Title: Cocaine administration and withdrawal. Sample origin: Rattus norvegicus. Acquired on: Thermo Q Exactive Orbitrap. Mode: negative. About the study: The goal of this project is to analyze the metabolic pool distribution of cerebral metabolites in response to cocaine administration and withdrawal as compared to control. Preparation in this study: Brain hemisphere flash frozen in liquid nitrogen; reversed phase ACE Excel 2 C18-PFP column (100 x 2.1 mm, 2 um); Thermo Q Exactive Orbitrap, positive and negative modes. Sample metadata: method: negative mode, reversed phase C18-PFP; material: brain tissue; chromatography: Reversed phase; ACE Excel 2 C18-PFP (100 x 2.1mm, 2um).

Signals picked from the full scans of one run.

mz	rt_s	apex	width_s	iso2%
254.1	69	1.4e4	2	-
366.8	69	8.5e3	4	-
749.1	69	6.0e3	3	-
299.1	71	3.8e4	3	-
269.2	71	1.6e4	2	-
309.2	71	7.4e3	2	-
358.2	71	7.3e3	2	-
355.1	72	2.2e4	3	16
996.0	72	1.5e4	2	-
346.1	72	1.3e4	2	-
632.1	72	8.9e3	2	-
251.2	72	5.4e3	2	-
286.1	72	1.3e4	2	-
322.1	72	7.1e3	2	-
577.3	73	2.0e4	2	10
233.0	73	1.2e4	2	-
300.2	73	8.2e3	4	-
276.1	74	2.1e4	5	-
925.2	74	1.6e4	11	-
359.2	74	1.4e4	2	-
216.2	75	1.0e4	2	-
962.4	75	9.8e3	2	-
995.4	75	6.6e3	3	-
287.1	75	6.5e3	3	-
203.1	75	5.6e3	3	-
306.2	75	7.4e3	2	-
180.0	76	2.3e4	3	-
358.2	78	1.3e4	3	-
929.2	78	9.8e3	4	-
235.0	78	1.4e4	2	-
191.1	78	9.8e3	2	-
299.1	78	7.0e3	2	-
236.1	78	3.5e4	2	-
206.1	78	2.1e4	2	-
329.2	78	1.1e4	2	-
192.1	78	6.5e3	2	-
494.2	79	3.1e4	4	7
466.2	79	1.1e4	2	-
288.0	79	5.4e3	2	-
517.2	79	5.3e3	2	-
